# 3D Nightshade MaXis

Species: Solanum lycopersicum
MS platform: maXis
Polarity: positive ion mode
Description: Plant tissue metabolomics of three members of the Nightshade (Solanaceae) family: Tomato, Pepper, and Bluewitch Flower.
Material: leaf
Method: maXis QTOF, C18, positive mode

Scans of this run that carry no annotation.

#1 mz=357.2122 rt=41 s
        mz  Rel. Int.
---------------------
   115.087         11
   135.045         16
   145.028         18
   163.039        100
   164.040         13
   164.072         25
   165.040          5
   182.081          9
   215.139         57

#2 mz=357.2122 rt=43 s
        mz  Rel. Int.
---------------------
   115.086         12
   117.033          7
   135.043         14
   136.075          7
   145.028         17
   163.039        100
   164.043         20
   164.071         11
   165.073          6
   169.135          5
   182.083         11
   215.139         78
   216.141         18

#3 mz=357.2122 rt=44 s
        mz  Rel. Int.
---------------------
   115.086          5
   135.045         11
   143.083          5
   145.029         15
   163.039        100
   164.042         10
   164.070         10
   169.130          7
   182.081          7
   215.139         69
   216.144         12

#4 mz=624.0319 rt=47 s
        mz  Rel. Int.
---------------------
   331.951          3
   351.958          2
   353.953          2
   393.969          4
   413.976          3
   415.972          2
   455.986          5
   475.994          4
   477.988          8
   540.006         16
   541.008          3
   558.017          7
   622.028        100
   624.031          3

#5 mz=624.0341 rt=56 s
        mz  Rel. Int.
---------------------
   289.943          2
   331.955          3
   351.960          2
   393.968          6
   413.975          3
   415.971          3
   455.987          4
   475.990          4
   477.989          8
   540.004         18
   541.005          2
   558.016          7
   622.028        100
   624.033          2

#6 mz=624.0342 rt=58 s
        mz  Rel. Int.
---------------------
   290.925          2
   331.951          2
   351.958          2
   393.969          5
   413.974          3
   415.968          2
   455.985          4
   475.993          4
   477.989          7
   540.003         16
   541.011          2
   558.014          5
   622.029        100
   624.030          3

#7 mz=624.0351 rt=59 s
        mz  Rel. Int.
---------------------
   289.942          2
   331.951          3
   351.959          2
   393.970          5
   413.976          3
   415.976          3
   455.987          3
   475.992          4
   477.989          9
   540.006         16
   541.004          2
   558.013          6
   622.029        100
   624.028          3

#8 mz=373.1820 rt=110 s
        mz  Rel. Int.
---------------------
   117.037          6
   129.102          6
   163.040         27
   164.043          5
   177.058          7
   229.155          8
   371.168         19
   373.182        100

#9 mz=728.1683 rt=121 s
        mz  Rel. Int.
---------------------
   163.039         49
   164.043          6
   185.018          5
   197.041          5
   215.050          6
   355.103          5
   359.074          5
   373.183          7
   377.084        100
   378.087         12
   393.047          5
   411.058          4
   429.070          5
   585.109          4

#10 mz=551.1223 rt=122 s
        mz  Rel. Int.
---------------------
   117.031          4
   135.045          8
   145.032          8
   163.039        100
   164.043         12
   218.997          4
   231.014          6
   374.076          9
   377.083          6
   387.057          7
   393.052         14
   405.070          4
   411.058         17
   429.069          9

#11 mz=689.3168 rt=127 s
        mz  Rel. Int.
---------------------
   112.113          4
   155.118          4
   222.113          3
   333.180          3
   561.189          4
   618.248          3
   619.255          3
   620.257          4
   661.314          7
   662.322          3
   671.301          6
   672.291          3
   673.283          3
   689.318        100

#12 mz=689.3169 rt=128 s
        mz  Rel. Int.
---------------------
   112.112          2
   129.137          3
   163.037          3
   234.114          2
   329.325          3
   333.180          3
   618.246          4
   661.319          6
   662.324          4
   671.308          5
   672.294          4
   673.298          4
   687.302          3
   689.317        100

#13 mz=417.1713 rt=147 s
        mz  Rel. Int.
---------------------
   121.101          4
   133.064          4
   133.103          5
   149.099          6
   153.130          8
   159.065         11
   167.072          4
   199.183          4
   202.109          5
   216.121          8
   417.171        100

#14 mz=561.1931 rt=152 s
        mz  Rel. Int.
---------------------
   177.052         18
   201.038          8
   202.059         15
   203.052         23
   204.059          7
   351.121          5
   561.192        100

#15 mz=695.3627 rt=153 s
        mz  Rel. Int.
---------------------
   112.113          8
   165.055         15
   222.112         86
   223.116         17
   236.123          9
   293.186         57
   294.190          8
   355.170         17
   457.230          8
   633.327          9
   677.321          9
   692.331         14
   693.346         45
   695.362        100

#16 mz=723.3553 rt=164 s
        mz  Rel. Int.
---------------------
   193.051         11
   222.112        100
   250.106         13
   252.124         16
   287.054         41
   293.185         37
   531.315         22
   557.290         14
   689.313         42
   690.319         17
   693.351         18
   720.336         12
   721.344         33
   723.357         80

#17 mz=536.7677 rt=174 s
        mz  Rel. Int.
---------------------
   145.049          7
   149.133          7
   161.132         15
   255.210          9
   273.222          9
   432.347          8
   457.205        100
   457.706         43
   458.206         22
   458.708          8
   527.764         42
   528.266         31
   528.762         15
   536.767         15

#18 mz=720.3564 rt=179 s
        mz  Rel. Int.
---------------------
   222.112         59
   293.186         19
   312.088          5
   337.072          5
   371.133          6
   393.246          6
   482.233         12
   499.255          8
   527.760          8
   528.263          6
   556.308          6
   702.345          5
   718.331          8
   720.358        100

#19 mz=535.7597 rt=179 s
        mz  Rel. Int.
---------------------
   112.076         10
   145.051         10
   161.132          5
   167.069         11
   414.336         11
   456.199         12
   457.203         12
   457.706          8
   526.756         13
   527.257          6
   527.763        100
   528.264         62
   528.764         25
   535.760         14

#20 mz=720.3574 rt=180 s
        mz  Rel. Int.
---------------------
   155.120          8
   222.111         56
   223.116         11
   236.132          8
   291.169          8
   293.185         26
   411.155          8
   482.227         15
   483.227         10
   499.250          8
   527.763         23
   528.263         13
   528.767          7
   720.359        100

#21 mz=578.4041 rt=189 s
        mz  Rel. Int.
---------------------
   114.092          4
   147.118          4
   157.101          6
   159.116          3
   161.131          5
   253.195         17
   254.199          4
   255.210         10
   271.205          6
   558.378         10
   559.378          4
   560.391          5
   576.389        100
   578.402         64

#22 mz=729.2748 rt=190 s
        mz  Rel. Int.
---------------------
   153.054         76
   163.076         15
   167.070         32
   175.076         15
   187.074         18
   219.099         17
   279.102         18
   307.096         58
   309.113         22
   323.124         19
   339.121        100
   340.125         26
   341.135         15
   351.121         23

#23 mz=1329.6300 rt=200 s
        mz  Rel. Int.
---------------------
   127.040          5
   145.048          8
   163.060          9
   181.122         18
   215.179          6
   295.103          6
   397.308          8
   399.323          5
   415.320        100
   416.322         34
   417.334         23
   418.336          7
   577.372          9
   579.383          8

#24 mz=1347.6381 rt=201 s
        mz  Rel. Int.
---------------------
   145.050          5
   163.059         10
   215.179          4
   259.082          5
   273.220         12
   295.102          7
   401.339          6
   413.303          5
   414.309          5
   415.320        100
   416.323         32
   417.334         11
   577.372         17
   578.373          6

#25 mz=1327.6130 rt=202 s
        mz  Rel. Int.
---------------------
   145.050         12
   163.060         23
   181.123         17
   215.179         10
   295.103         18
   325.112          9
   397.308         11
   399.324         11
   415.320        100
   416.323         33
   417.335         44
   418.337         17
   577.369         12
   579.385         11

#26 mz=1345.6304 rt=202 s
        mz  Rel. Int.
---------------------
   145.051          6
   163.060          5
   169.119          6
   259.081          4
   273.223          7
   295.101          9
   383.325          4
   401.339          9
   413.303          8
   415.320        100
   416.323         27
   417.330         11
   577.374         17
   578.379          5

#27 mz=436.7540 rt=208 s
        mz  Rel. Int.
---------------------
    97.030          4
   115.040          3
   127.040          3
   133.050          2
   145.050          7
   161.133          5
   163.061          6
   241.069          1
   255.210          7
   273.222          5
   398.342          4
   416.352        100
   417.356         28
   418.358          5

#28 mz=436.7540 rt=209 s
        mz  Rel. Int.
---------------------
    97.029          4
   115.039          2
   127.039          4
   145.051          9
   161.133          3
   163.060          7
   173.132          2
   255.211          6
   273.222          5
   274.224          2
   398.342          3
   416.353        100
   417.356         31
   418.357          5

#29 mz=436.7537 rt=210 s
        mz  Rel. Int.
---------------------
    97.029          3
   115.039          3
   127.040          3
   133.052          2
   145.050          7
   161.132          5
   163.060          8
   255.211          6
   273.222          3
   398.340          4
   414.337          2
   416.353        100
   417.355         31
   418.357          5

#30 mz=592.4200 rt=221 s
        mz  Rel. Int.
---------------------
   107.085          3
   128.106          3
   147.116          3
   161.131          4
   173.136          3
   253.192          3
   255.210         10
   256.214          4
   273.218          3
   435.266          4
   574.408         15
   575.415          6
   592.417        100

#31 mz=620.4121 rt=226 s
        mz  Rel. Int.
---------------------
   287.947         10
   331.954         20
   351.957          9
   393.969         26
   413.977         24
   415.971         25
   455.984         23
   457.987         12
   475.989         29
   477.988         29
   540.005        100
   541.008         13
   558.017         30
   620.414         17

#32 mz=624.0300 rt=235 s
        mz  Rel. Int.
---------------------
   311.948          2
   331.954          3
   391.968          3
   393.970          4
   413.973          3
   415.972          3
   455.992          5
   475.991          4
   477.989         11
   540.004         19
   541.007          3
   558.014          8
   622.029        100
   624.028          4

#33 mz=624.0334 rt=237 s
        mz  Rel. Int.
---------------------
   329.958          2
   331.955          3
   351.960          2
   393.968          4
   413.976          2
   415.973          3
   455.988          4
   475.991          4
   477.989          9
   540.006         16
   541.005          2
   558.014          7
   622.028        100
   624.028          3

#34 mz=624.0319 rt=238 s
        mz  Rel. Int.
---------------------
   289.943          2
   331.957          2
   393.970          3
   413.977          3
   415.977          4
   455.985          5
   457.984          2
   475.991          5
   477.989          5
   540.003         15
   541.007          2
   558.015          6
   622.028        100
   624.032          3

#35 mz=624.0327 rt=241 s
        mz  Rel. Int.
---------------------
   331.951          3
   349.966          2
   393.971          4
   413.979          3
   415.974          3
   455.987          4
   457.987          2
   475.992          4
   477.991          6
   540.005         14
   541.016          2
   558.014          5
   622.029        100
   624.031          3

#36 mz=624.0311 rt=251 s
        mz  Rel. Int.
---------------------
   331.953          2
   333.950          2
   393.971          4
   413.973          3
   415.974          2
   455.988          4
   457.983          2
   475.993          4
   477.987          9
   540.005         13
   541.006          2
   558.018          5
   622.029        100
   624.034          2

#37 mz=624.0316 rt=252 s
        mz  Rel. Int.
---------------------
   331.956          2
   393.969          4
   395.969          2
   413.976          4
   415.970          3
   455.987          3
   475.993          3
   477.988          7
   540.004         16
   541.007          3
   558.013          5
   621.229          2
   622.030        100
   624.029          2

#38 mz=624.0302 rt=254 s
        mz  Rel. Int.
---------------------
   290.930          2
   331.952          2
   351.956          2
   393.969          3
   410.135          2
   413.977          2
   455.986          3
   475.989          4
   477.990          6
   540.006         15
   558.018          7
   621.226          2
   622.028        100
   624.032          4

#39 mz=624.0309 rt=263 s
        mz  Rel. Int.
---------------------
   289.945          2
   331.953          3
   351.960          2
   373.965          2
   393.971          4
   415.970          4
   455.986          3
   475.995          4
   477.989          5
   540.004         14
   541.006          3
   558.013          6
   622.029        100
   624.031          5

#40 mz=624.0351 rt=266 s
        mz  Rel. Int.
---------------------
   329.958          2
   331.951          2
   351.962          3
   393.970          4
   413.978          3
   415.972          4
   455.983          4
   475.992          3
   477.988          5
   540.005         15
   541.002          2
   558.017          6
   622.030        100
   624.036          3

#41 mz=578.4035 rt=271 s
        mz  Rel. Int.
---------------------
   161.136          5
   255.211         19
   560.394          7
   561.390          5
   576.388          6
   578.403        100

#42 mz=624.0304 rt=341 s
        mz  Rel. Int.
---------------------
   287.946          2
   331.952          2
   393.973          4
   413.974          3
   415.970          2
   455.985          3
   457.976          2
   475.991          5
   477.988          6
   540.006         15
   541.006          2
   558.012          5
   622.029        100
   624.028          3

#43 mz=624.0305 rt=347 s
        mz  Rel. Int.
---------------------
   289.943          2
   331.951          5
   351.955          2
   391.975          2
   393.972          4
   413.975          2
   415.972          4
   455.989          6
   475.995          3
   477.989          7
   540.005         15
   558.016          7
   622.029        100
   624.037          3

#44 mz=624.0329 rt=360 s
        mz  Rel. Int.
---------------------
   289.942          3
   290.929          2
   331.955          2
   351.960          4
   393.971          5
   413.977          4
   415.977          4
   455.988          4
   475.992          5
   477.989          5
   540.005         14
   558.017          5
   622.030        100
   624.035          4

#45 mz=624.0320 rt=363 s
        mz  Rel. Int.
---------------------
   186.961          2
   331.951          4
   393.970          5
   413.979          3
   415.975          3
   455.989          4
   457.987          2
   475.989          5
   477.988          5
   540.006         19
   541.010          4
   558.015          5
   622.029        100
   624.033          4

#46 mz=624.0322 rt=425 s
        mz  Rel. Int.
---------------------
   289.946          3
   331.954          3
   393.968          3
   394.970          2
   413.974          3
   415.970          3
   455.990          4
   475.992          5
   477.990          7
   540.007         18
   541.018          2
   558.015          7
   622.029        100
   624.036          3

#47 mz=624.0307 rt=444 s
        mz  Rel. Int.
---------------------
   269.938          3
   331.953          3
   393.968          4
   413.975          3
   415.973          3
   455.984          5
   457.984          2
   475.989          5
   477.988          9
   540.006         13
   541.006          2
   558.016          8
   622.028        100
   624.031          4

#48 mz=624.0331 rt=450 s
        mz  Rel. Int.
---------------------
   245.943          2
   289.941          2
   336.943          2
   351.960          3
   393.971          4
   413.981          3
   415.973          3
   455.985          3
   475.995          3
   477.991          5
   540.005         19
   558.015          5
   622.029        100
   624.033          4

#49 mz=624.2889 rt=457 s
        mz  Rel. Int.
---------------------
   290.927          3
   393.969          4
   413.982          4
   415.970          3
   455.986          5
   457.979          3
   475.993          6
   477.990          9
   540.005         17
   558.018          9
   591.255          4
   592.257          3
   622.029        100
   624.286          4

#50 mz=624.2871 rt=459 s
        mz  Rel. Int.
---------------------
   331.953          3
   333.944          3
   351.954          3
   393.971          4
   415.972          3
   455.986          3
   475.995          3
   477.990          6
   540.005         16
   541.016          4
   558.015          8
   585.269          3
   622.029        100
   624.292          3

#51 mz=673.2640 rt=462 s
        mz  Rel. Int.
---------------------
   523.177         15
   541.181          8
   542.180          5
   556.206         23
   557.206          6
   599.232          7
   641.240          5
   642.243         28
   643.247         21
   673.261        100

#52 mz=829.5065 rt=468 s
        mz  Rel. Int.
---------------------
   335.257         17
   425.173         23
   465.214         16
   505.240         21
   519.292         64
   520.295         25
   591.315         18
   703.399        100
   704.403         28
   743.432         73
   744.434         20
   783.463         80
   784.468         46
   829.506         21

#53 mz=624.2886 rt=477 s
        mz  Rel. Int.
---------------------
   535.269         18
   540.005         19
   545.254         75
   546.256         28
   563.264         13
   564.271         19
   573.248         26
   574.252         12
   577.277         10
   591.261         12
   605.275         54
   606.280         26
   622.029        100
   624.289         82

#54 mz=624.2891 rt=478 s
        mz  Rel. Int.
---------------------
   503.241          8
   535.267         15
   540.005         15
   545.254        100
   546.259         42
   563.264          9
   564.270         14
   573.248         43
   574.248         15
   591.256         12
   605.276         55
   606.278         23
   622.029         99
   624.288         54

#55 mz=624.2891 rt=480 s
        mz  Rel. Int.
---------------------
   459.216          7
   535.267          7
   540.005          7
   545.255        100
   546.257         40
   547.259          7
   564.269          9
   573.248         37
   574.252         14
   605.275         66
   606.279         26
   607.278          7
   622.029         43
   624.289         30

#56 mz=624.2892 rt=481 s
        mz  Rel. Int.
---------------------
   477.991         10
   503.243          7
   535.270          9
   540.008         18
   545.254        100
   546.256         33
   564.271         10
   573.247         31
   574.252         15
   591.260          7
   605.275         47
   606.276         22
   622.029         95
   624.289         25

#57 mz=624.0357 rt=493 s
        mz  Rel. Int.
---------------------
   287.942          2
   291.942          2
   331.955          3
   393.969          5
   413.977          3
   415.970          3
   455.985          4
   475.995          6
   477.988         10
   540.004         17
   541.006          2
   558.014          4
   622.030        100
   624.037          3

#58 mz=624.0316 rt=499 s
        mz  Rel. Int.
---------------------
   269.936          4
   331.958          3
   351.956          2
   393.970          4
   413.970          3
   415.973          3
   455.985          6
   475.993          3
   477.988          6
   540.006         16
   541.012          4
   558.015          7
   622.028        100
   624.033          3

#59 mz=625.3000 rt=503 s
        mz  Rel. Int.
---------------------
   274.935          5
   393.965          9
   455.985          9
   475.993          5
   477.990          8
   540.005         14
   541.003          6
   551.264         11
   552.271          4
   558.014          9
   593.277          8
   622.028        100
   623.031         38
   625.302         25

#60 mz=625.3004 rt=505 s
        mz  Rel. Int.
---------------------
   353.953          5
   393.975          7
   415.977          6
   455.986          5
   475.992          8
   477.989         15
   540.007         23
   541.008         10
   551.265         14
   558.018          7
   593.278          7
   622.029        100
   623.029         44
   625.301         32

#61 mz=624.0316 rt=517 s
        mz  Rel. Int.
---------------------
   269.935          2
   331.950          3
   352.948          2
   393.968          4
   413.977          3
   415.972          3
   455.985          3
   475.995          5
   477.991          5
   540.006         12
   541.004          3
   558.018          6
   622.029        100
   624.032          4

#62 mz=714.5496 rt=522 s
        mz  Rel. Int.
---------------------
   233.226          4
   245.223          4
   250.252         14
   251.256          4
   262.252        100
   263.255         27
   272.256          4
   280.262         14
   281.261          5
   504.472          4
   516.476         16
   517.483          7
   518.495          4
   534.486          5

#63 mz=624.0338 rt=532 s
        mz  Rel. Int.
---------------------
   290.929          2
   311.946          2
   331.951          3
   333.950          2
   393.969          3
   415.973          3
   455.988          3
   475.992          4
   477.990          8
   540.006         15
   541.004          2
   558.014          6
   622.029        100
   624.035          2
